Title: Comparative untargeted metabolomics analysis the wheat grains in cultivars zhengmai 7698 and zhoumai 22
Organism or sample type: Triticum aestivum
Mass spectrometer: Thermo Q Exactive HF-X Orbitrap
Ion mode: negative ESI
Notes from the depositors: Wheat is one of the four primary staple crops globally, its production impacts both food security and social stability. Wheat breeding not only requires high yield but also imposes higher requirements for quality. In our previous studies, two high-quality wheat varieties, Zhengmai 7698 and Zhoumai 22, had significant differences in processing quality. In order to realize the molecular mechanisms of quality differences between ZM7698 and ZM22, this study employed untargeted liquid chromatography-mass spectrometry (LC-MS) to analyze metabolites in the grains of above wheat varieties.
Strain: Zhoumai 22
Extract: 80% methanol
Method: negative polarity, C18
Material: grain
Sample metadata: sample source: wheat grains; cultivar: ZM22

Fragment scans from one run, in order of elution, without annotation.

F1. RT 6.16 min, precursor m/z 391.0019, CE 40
* 73.0283 62
* 75.0074 59
* 78.9579 159
* 95.0492 60
* 116.9948 58
* 171.1020 104
* 178.9926 66
* 198.9985 62
* 214.9932 79
* 216.7999 185
* 216.9889 314
* 223.1342 75
* 226.9922 76
* 234.9996 83
* 242.9877 68
* 252.9898 62
* 262.9937 110
* 264.9884 146
* 266.9860 1000
* 283.0001 82
* 285.2084 80
* 286.9920 491
* 290.9848 152
* 300.9920 94
* 302.9843 245
* 304.9821 59
* 305.1747 56
* 307.0006 244
* 310.9933 94
* 327.1580 136
* 329.2331 66
* 330.9836 270
* 331.2496 140
* 350.9848 340
* 370.9973 326
* 373.2558 165

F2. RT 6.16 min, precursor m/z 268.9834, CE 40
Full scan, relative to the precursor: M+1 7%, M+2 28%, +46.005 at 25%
* 68.9946 98
* 92.9955 46
* 104.9955 34
* 108.9893 49
* 116.9946 149
* 118.9915 274
* 132.9898 79
* 140.9950 64
* 152.9955 75
* 154.9916 232
* 161.0033 36
* 164.9972 34
* 173.0018 51
* 178.9924 113
* 180.9921 62
* 181.0105 40
* 182.9871 121
* 185.0041 33
* 188.9966 123
* 192.9914 41
* 198.9996 51
* 200.9966 135
* 202.9921 74
* 204.9890 129
* 209.0029 171
* 215.8989 39
* 215.9249 74
* 218.9898 32
* 220.9830 210
* 221.0057 59
* 228.9534 35
* 228.9886 1000
* 240.9888 201
* 248.9974 846

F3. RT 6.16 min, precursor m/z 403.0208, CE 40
* 92.9955 390
* 112.9858 320
* 116.9958 340
* 140.9964 246
* 154.9932 325
* 178.9947 373
* 190.9924 521
* 204.9915 287
* 210.9985 515
* 211.1364 298
* 214.9534 429
* 214.9790 877
* 218.9898 469
* 226.9950 417
* 228.9922 325
* 231.0088 305
* 238.9919 645
* 247.0020 257
* 254.9910 335
* 256.9876 341
* 258.9996 505
* 266.9894 308
* 274.9978 475
* 276.9915 258
* 278.9901 883
* 283.0034 256
* 298.9961 459
* 301.0006 357
* 302.9858 1000
* 314.9929 844
* 318.9993 331
* 322.9938 601
* 329.2322 913
* 342.9912 886
* 362.9975 898
* 383.0013 883

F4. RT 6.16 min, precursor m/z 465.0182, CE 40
* 78.9587 335
* 92.9954 154
* 116.9956 167
* 152.9973 484
* 166.9937 143
* 178.9935 212
* 205.0102 156
* 214.9954 241
* 215.9380 420
* 215.9649 442
* 221.0044 182
* 235.0027 259
* 241.0126 181
* 250.9953 155
* 252.9938 613
* 253.0532 179
* 261.0189 264
* 273.0004 365
* 280.9893 446
* 281.0251 171
* 288.9935 178
* 300.9933 900
* 301.0269 191
* 321.0019 757
* 321.0326 163
* 336.9933 157
* 341.0045 632
* 361.0154 342
* 364.9950 162
* 367.0487 152
* 385.0003 274
* 397.0980 362
* 404.9956 199
* 425.0063 281
* 445.0056 342
* 465.0142 1000

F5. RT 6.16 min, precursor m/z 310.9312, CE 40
* 92.9957 38
* 116.9961 39
* 118.9651 78
* 128.9962 33
* 146.9603 490
* 164.9976 44
* 166.9944 36
* 174.9554 1000
* 178.9924 78
* 194.9894 44
* 202.9923 207
* 204.9893 99
* 214.9921 58
* 216.9897 74
* 217.8375 77
* 223.0001 144
* 226.9966 42
* 230.9904 121
* 240.9883 151
* 242.9438 63
* 242.9910 84
* 244.9876 45
* 247.0039 35
* 250.9935 298
* 262.9982 62
* 265.1838 30
* 266.9911 34
* 271.0039 229
* 290.9923 551
* 291.0193 61

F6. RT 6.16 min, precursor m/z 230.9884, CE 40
* 68.9947 80
* 92.9945 101
* 94.9937 41
* 116.9946 400
* 132.9913 39
* 140.9948 292
* 142.9917 108
* 143.0126 42
* 144.9901 76
* 154.9919 188
* 160.9866 36
* 161.0035 48
* 163.0016 54
* 164.9957 72
* 166.9939 49
* 170.9890 33
* 171.0076 78
* 181.0073 63
* 182.9892 377
* 183.0073 76
* 190.9923 906
* 202.9951 104
* 210.9834 434
* 211.0014 835
* 230.9898 1000

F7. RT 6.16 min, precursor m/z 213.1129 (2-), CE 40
* 116.9947 106
* 128.9947 77
* 139.1129 34
* 144.9900 152
* 149.0013 72
* 151.1119 200
* 152.9948 134
* 164.9961 300
* 169.0097 32
* 169.1227 1000
* 172.9864 137
* 173.0034 343
* 185.0018 65
* 192.9926 557
* 193.0102 369
* 213.1129 450

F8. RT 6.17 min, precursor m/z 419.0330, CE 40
* 92.9954 173
* 116.9952 169
* 140.9971 166
* 154.9939 230
* 178.9943 356
* 187.0009 180
* 202.9950 176
* 214.9922 683
* 216.9918 337
* 226.9951 216
* 228.9890 564
* 234.9985 991
* 244.9856 176
* 248.9990 289
* 250.9943 172
* 252.9911 190
* 255.0068 1000
* 262.9959 244
* 264.9941 283
* 266.9860 798
* 271.0018 251
* 275.0125 750
* 290.9922 332
* 292.9888 191
* 294.9812 651
* 295.0214 598
* 298.9993 340
* 302.9915 293
* 314.9931 649
* 318.9930 286
* 330.9851 177
* 334.9988 328
* 338.9997 468
* 359.0091 396
* 378.9981 612
* 399.0039 577

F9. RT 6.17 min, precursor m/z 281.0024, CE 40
* 92.9945 51
* 96.9588 111
* 116.9946 180
* 128.9956 172
* 130.9932 38
* 132.9910 35
* 142.9913 51
* 144.9897 124
* 146.9862 44
* 152.9970 34
* 154.9919 82
* 164.9956 84
* 166.9919 137
* 173.0008 49
* 180.9897 65
* 182.9885 34
* 185.0016 42
* 190.9930 147
* 192.9914 51
* 194.9868 132
* 197.0049 36
* 200.9963 92
* 204.9888 172
* 210.9999 42
* 212.9964 80
* 214.9928 64
* 216.9914 71
* 217.8919 67
* 220.9854 76
* 221.0055 147
* 232.9866 196
* 233.0097 67
* 240.9886 1000
* 252.9876 82
* 260.9989 558
* 281.0062 740

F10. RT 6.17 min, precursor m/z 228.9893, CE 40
* 65.0025 15
* 68.9950 22
* 92.9946 216
* 108.9908 43
* 116.9945 36
* 118.9933 30
* 130.9922 16
* 132.9809 16
* 139.0002 16
* 140.9948 194
* 141.0150 13
* 142.9918 95
* 152.9969 22
* 159.0078 20
* 160.9771 24
* 161.0011 234
* 164.9981 16
* 168.9898 99
* 169.0072 13
* 178.9920 123
* 180.9915 80
* 181.0099 168
* 185.0047 23
* 188.9964 431
* 200.9987 24
* 208.9852 103
* 209.0054 420
* 212.1394 16
* 215.1372 38
* 215.1635 43
* 228.9915 1000

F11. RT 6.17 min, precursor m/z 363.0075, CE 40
* 92.9955 91
* 116.9959 106
* 158.9777 246
* 170.9884 102
* 178.9941 114
* 190.9927 256
* 206.9880 80
* 211.0012 109
* 214.9924 175
* 215.0851 142
* 215.1119 159
* 216.9912 79
* 218.9896 120
* 226.9681 103
* 226.9949 161
* 228.9882 171
* 234.9993 130
* 238.9921 188
* 242.9898 95
* 247.0003 138
* 252.9898 144
* 254.9910 99
* 256.9837 271
* 258.9985 170
* 262.9927 213
* 266.9853 131
* 274.9982 181
* 276.9928 87
* 278.9879 90
* 283.0018 240
* 294.9862 91
* 301.0002 88
* 302.9915 1000
* 314.9924 143
* 322.9919 624
* 342.9994 618

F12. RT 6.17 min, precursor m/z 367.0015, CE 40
* 92.9953 119
* 116.9957 122
* 128.9968 83
* 154.9932 81
* 166.9935 98
* 178.9944 116
* 190.9942 130
* 194.9893 114
* 202.9925 242
* 214.2176 256
* 214.2440 189
* 214.9946 112
* 216.9892 160
* 218.9889 111
* 219.0084 84
* 222.9995 321
* 228.9919 89
* 238.9914 178
* 240.9887 475
* 243.0085 184
* 250.9966 114
* 259.0020 137
* 263.0153 85
* 266.9917 184
* 276.9926 90
* 278.9910 282
* 286.9933 272
* 290.9904 98
* 298.9973 96
* 300.9966 182
* 306.9875 656
* 318.9877 97
* 326.9943 568
* 347.0010 586
* 352.0645 120
* 367.0022 1000

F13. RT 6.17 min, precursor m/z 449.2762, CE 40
* 92.9954 211
* 108.9901 182
* 116.9957 203
* 128.9967 186
* 146.9880 165
* 152.9975 161
* 190.9960 258
* 197.0042 161
* 204.9914 189
* 216.2745 331
* 217.0107 227
* 224.9985 176
* 228.9924 249
* 240.9925 304
* 245.0064 216
* 252.9915 182
* 256.9884 369
* 260.9986 200
* 264.9933 718
* 276.9944 267
* 281.0075 309
* 284.9966 407
* 301.0016 381
* 302.9934 261
* 305.0060 379
* 325.0056 414
* 329.2340 1000
* 345.0165 164
* 348.9966 188
* 359.2852 240
* 360.9973 175
* 368.9942 341
* 388.9989 324
* 409.0068 335
* 429.0051 564
* 449.2817 467

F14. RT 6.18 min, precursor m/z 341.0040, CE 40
* 59.0126 263
* 71.0128 160
* 89.0232 252
* 92.9956 132
* 116.9963 126
* 119.0353 108
* 164.9976 95
* 166.9941 151
* 178.9945 95
* 179.0551 168
* 185.0036 106
* 192.9891 189
* 204.9917 192
* 205.0104 97
* 212.9993 177
* 214.9924 254
* 216.9887 1000
* 224.9997 91
* 233.0055 200
* 235.0023 92
* 236.9950 750
* 240.9937 257
* 252.9931 857
* 254.9847 401
* 257.0031 357
* 260.9987 223
* 264.9920 108
* 272.9963 357
* 273.2114 183
* 280.9890 617
* 290.9918 121
* 292.9916 95
* 293.0082 88
* 293.0700 218
* 300.9966 955
* 320.9971 931

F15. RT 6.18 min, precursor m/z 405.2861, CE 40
* 86.9859 61
* 92.9953 54
* 173.0042 69
* 185.0040 48
* 190.9942 95
* 192.9911 67
* 193.0101 61
* 202.9942 51
* 204.9918 75
* 212.9981 51
* 216.9917 76
* 218.9890 63
* 228.9909 58
* 236.9998 65
* 238.9940 56
* 240.9891 1000
* 252.9934 103
* 254.9903 110
* 260.9952 728
* 268.9849 57
* 272.9995 57
* 276.9945 192
* 278.9909 128
* 281.0025 788
* 296.9996 111
* 301.0135 395
* 304.9915 130
* 316.9922 87
* 321.0189 117
* 324.9972 330
* 336.9951 50
* 345.0006 299
* 345.2323 59
* 359.2855 65
* 365.0003 259
* 385.0067 240

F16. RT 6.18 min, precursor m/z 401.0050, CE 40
* 92.9956 101
* 116.9962 102
* 140.9966 88
* 154.9933 85
* 176.9978 88
* 178.9946 143
* 190.9945 146
* 197.0042 129
* 206.9893 86
* 211.0019 94
* 214.7680 316
* 217.0091 163
* 226.9959 88
* 228.9886 432
* 231.0083 87
* 237.0163 172
* 248.9945 200
* 252.9940 151
* 256.9884 435
* 257.0245 120
* 264.9940 171
* 266.9905 149
* 273.0011 99
* 276.9946 416
* 277.0270 93
* 290.9911 194
* 292.9832 223
* 296.9964 403
* 300.9905 141
* 314.9905 93
* 317.0050 184
* 320.9977 145
* 340.9931 482
* 360.9997 325
* 381.0029 466
* 401.0068 1000

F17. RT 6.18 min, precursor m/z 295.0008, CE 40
* 68.9952 70
* 92.9946 111
* 128.9952 142
* 130.9826 144
* 140.9948 267
* 158.9778 295
* 176.9977 79
* 178.9921 455
* 188.9986 73
* 190.9925 155
* 198.9991 110
* 204.9921 93
* 206.9869 405
* 207.0069 83
* 211.0013 120
* 214.9922 355
* 215.0136 71
* 216.9895 133
* 224.9779 170
* 226.9922 495
* 228.9890 366
* 230.9882 70
* 234.9826 128
* 235.0031 458
* 244.9843 116
* 246.9996 204
* 249.0583 79
* 251.9861 92
* 254.9908 1000
* 255.0181 286
* 266.0619 78
* 266.9854 433
* 274.9985 777
* 275.0273 216
* 277.0512 196
* 279.9822 76

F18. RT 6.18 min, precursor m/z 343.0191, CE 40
* 68.9944 148
* 92.9945 136
* 112.9844 174
* 116.9959 89
* 140.9963 99
* 146.9884 82
* 166.9940 82
* 171.1038 120
* 176.9976 87
* 178.9944 153
* 190.9929 138
* 201.1132 181
* 206.9892 107
* 209.1207 83
* 211.0015 88
* 214.9921 277
* 216.9892 272
* 226.9927 150
* 228.9886 176
* 235.0002 256
* 238.9975 101
* 242.9861 222
* 252.9883 196
* 255.0105 119
* 256.9838 220
* 262.9924 342
* 266.9909 132
* 274.9994 164
* 275.0331 947
* 283.0047 410
* 294.9873 82
* 300.9929 93
* 302.9922 1000
* 314.9929 92
* 322.9972 690
* 343.0208 794

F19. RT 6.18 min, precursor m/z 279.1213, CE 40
* 68.9946 64
* 92.9948 109
* 96.9590 116
* 116.9947 127
* 130.9919 165
* 132.9912 38
* 140.9950 72
* 142.9921 89
* 146.9881 31
* 152.9947 59
* 166.9924 56
* 173.0033 36
* 180.9889 218
* 182.9882 58
* 190.9924 373
* 191.0126 60
* 192.9892 362
* 193.1248 38
* 194.9896 32
* 199.0023 33
* 202.9923 79
* 211.0012 191
* 211.0197 38
* 211.1003 37
* 211.1337 1000
* 215.2121 103
* 218.9871 395
* 228.9892 79
* 230.9889 107
* 231.0098 142
* 238.9934 597
* 250.9975 65
* 259.0023 528
* 279.1231 489

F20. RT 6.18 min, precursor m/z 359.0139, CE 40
* 57.0339 69
* 92.9947 208
* 112.9856 78
* 116.9958 77
* 140.9959 62
* 164.9973 80
* 166.9944 110
* 182.9893 104
* 187.0009 121
* 202.9926 189
* 204.9894 154
* 207.0078 97
* 214.1992 473
* 214.9949 100
* 223.0013 121
* 230.9901 194
* 231.0123 65
* 232.9852 62
* 235.0017 76
* 240.9930 133
* 242.9911 99
* 250.9971 329
* 252.9929 152
* 254.9855 1000
* 259.0041 109
* 268.9891 108
* 271.0013 225
* 274.9915 285
* 278.9928 350
* 290.9913 534
* 298.9999 416
* 300.9923 132
* 310.9947 63
* 318.9882 624
* 319.0190 133
* 338.9957 585

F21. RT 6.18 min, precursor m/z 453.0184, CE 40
* 92.9954 40
* 112.9846 1000
* 180.9725 230
* 187.0003 39
* 209.0788 98
* 228.9910 31
* 240.9886 82
* 248.9603 346
* 268.9872 47
* 276.9924 33
* 288.9951 55
* 300.9795 48
* 304.9865 31
* 309.0009 49
* 316.9522 39
* 328.9894 51
* 352.9919 41
* 372.9945 36
* 392.9964 64
* 413.0061 68
* 433.0096 87
* 453.0143 186

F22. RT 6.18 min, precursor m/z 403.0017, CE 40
* 68.9952 124
* 92.9956 179
* 94.9937 95
* 112.9855 124
* 116.9964 133
* 128.9971 94
* 170.9889 95
* 173.0035 94
* 178.9940 103
* 190.9945 187
* 202.9958 127
* 204.9906 100
* 211.0018 212
* 218.9899 165
* 226.9957 137
* 228.9921 223
* 231.0088 114
* 238.9964 190
* 247.0023 153
* 252.9913 94
* 256.9884 150
* 259.0040 207
* 266.9859 236
* 274.9988 207
* 276.9930 103
* 278.9910 381
* 298.9981 267
* 300.9889 100
* 302.9933 382
* 314.9930 354
* 322.9937 341
* 329.2347 337
* 342.9929 400
* 362.9976 437
* 383.0040 526
* 403.0061 1000

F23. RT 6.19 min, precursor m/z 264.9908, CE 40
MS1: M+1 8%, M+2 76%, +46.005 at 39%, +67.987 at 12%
* 68.9944 39
* 95.0501 20
* 96.9589 75
* 112.9841 53
* 116.9946 47
* 128.9947 64
* 130.9919 34
* 140.9964 18
* 149.0024 18
* 154.9931 20
* 156.9901 27
* 161.0027 18
* 166.9926 29
* 176.9976 71
* 178.9918 301
* 184.9860 18
* 185.0037 23
* 194.9873 61
* 197.0022 76
* 199.0009 22
* 204.9930 61
* 205.0104 35
* 214.9921 34
* 216.9659 18
* 216.9886 520
* 223.1323 28
* 224.9958 107
* 225.0155 23
* 236.9988 19
* 244.9431 19
* 244.9822 491
* 245.0105 55
* 264.9938 1000

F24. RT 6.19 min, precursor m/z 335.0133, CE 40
* 68.9951 68
* 92.9955 101
* 108.9907 73
* 116.9959 118
* 140.9965 87
* 154.9936 90
* 170.9889 92
* 176.9974 65
* 178.9919 257
* 188.9981 68
* 190.9929 219
* 202.9950 85
* 204.9917 92
* 206.9892 114
* 207.0084 65
* 210.9989 225
* 214.9952 64
* 216.9890 221
* 218.9901 156
* 226.9919 319
* 228.9890 594
* 231.0058 176
* 235.0039 61
* 240.9924 97
* 244.9879 169
* 247.0016 238
* 248.9990 93
* 253.0504 145
* 254.9916 139
* 264.9933 92
* 266.9907 656
* 274.9930 376
* 286.9984 73
* 294.9868 751
* 295.0156 112
* 314.9937 1000

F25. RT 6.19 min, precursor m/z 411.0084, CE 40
* 112.9852 96
* 116.9957 94
* 128.9964 104
* 178.9944 100
* 190.9932 91
* 206.9886 99
* 213.9716 717
* 214.9951 106
* 216.9917 119
* 218.9899 130
* 226.9947 158
* 227.0155 122
* 228.9913 89
* 238.9949 95
* 240.9903 85
* 247.0002 120
* 254.9898 101
* 264.9875 198
* 266.9917 129
* 267.0316 95
* 267.0937 98
* 274.9969 101
* 278.9889 107
* 290.9884 121
* 295.0880 91
* 300.9789 129
* 302.9917 301
* 310.9986 140
* 322.9956 152
* 330.9896 268
* 343.2157 84
* 350.9948 370
* 370.9920 353
* 391.0025 389
* 392.2504 102
* 411.0078 1000

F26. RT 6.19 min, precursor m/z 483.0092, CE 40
* 92.9958 123
* 108.9905 124
* 112.9861 348
* 152.9960 196
* 211.1367 307
* 214.9187 1000
* 214.9448 192
* 214.9925 121
* 216.9913 144
* 223.0010 125
* 238.9964 280
* 240.9927 275
* 252.9935 310
* 253.0546 313
* 259.0035 381
* 268.9873 198
* 273.0001 160
* 275.0023 172
* 275.0375 386
* 279.0087 494
* 279.1264 356
* 286.9973 147
* 288.9925 148
* 290.9860 702
* 299.0159 358
* 300.9897 375
* 318.9861 373
* 319.0215 368
* 338.9922 408
* 339.0293 322
* 359.0020 509
* 379.0033 233
* 399.0124 168
* 423.0128 119
* 463.0149 365
* 483.0029 796

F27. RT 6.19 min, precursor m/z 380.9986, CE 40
* 92.9953 70
* 116.9960 77
* 178.9948 117
* 188.9979 66
* 190.9940 64
* 195.1406 77
* 197.0043 92
* 202.9960 72
* 206.9899 63
* 211.0007 63
* 212.9985 70
* 214.9960 90
* 216.9918 87
* 228.9927 182
* 233.0066 117
* 244.9869 86
* 249.0009 79
* 252.9938 331
* 256.9883 160
* 261.1147 68
* 264.9946 125
* 266.9896 80
* 272.9968 163
* 276.9948 137
* 280.9885 175
* 290.9854 168
* 292.9897 168
* 294.9881 90
* 297.0020 103
* 300.9951 325
* 312.9974 110
* 321.0007 292
* 333.0026 82
* 340.9937 522
* 361.0018 365
* 381.0042 1000

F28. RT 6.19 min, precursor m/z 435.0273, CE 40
* 116.9963 283
* 142.9932 196
* 152.9968 189
* 170.9885 221
* 178.9943 224
* 202.9954 285
* 204.9920 215
* 214.7709 612
* 214.7974 557
* 216.9915 255
* 223.0019 398
* 240.9923 401
* 250.9978 336
* 266.9914 291
* 268.9875 231
* 271.0049 272
* 278.9907 205
* 286.9961 192
* 290.9914 1000
* 300.9722 179
* 301.0086 175
* 302.9910 177
* 308.0750 303
* 310.9968 307
* 314.9915 239
* 323.0975 361
* 326.9922 312
* 328.9879 172
* 331.0060 305
* 334.9947 196
* 354.9964 370
* 367.0841 193
* 367.2106 618
* 374.9911 493
* 395.0024 549
* 415.0040 425

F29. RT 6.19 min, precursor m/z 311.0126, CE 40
* 68.9951 40
* 92.9955 44
* 112.9852 32
* 118.9652 70
* 140.9965 40
* 146.9603 533
* 154.9934 40
* 164.9968 40
* 174.9555 1000
* 176.9981 32
* 178.9920 78
* 194.9893 45
* 202.9922 196
* 204.9885 108
* 214.9948 67
* 215.9516 46
* 216.9886 71
* 222.9998 160
* 226.9953 36
* 230.9900 138
* 231.0097 39
* 235.0019 31
* 240.9884 121
* 242.9444 77
* 242.9907 79
* 244.9830 64
* 247.0029 31
* 250.9936 270
* 262.9978 56
* 271.0046 233
* 290.9918 565
* 291.0198 85

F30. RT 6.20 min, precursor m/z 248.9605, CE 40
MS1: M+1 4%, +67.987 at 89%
* 112.9844 1000
* 116.9947 72
* 130.9914 46
* 154.9918 37
* 161.0011 32
* 178.9919 72
* 180.9727 41
* 182.9870 58
* 188.9964 57
* 200.9960 40
* 209.0032 60
* 228.9885 427
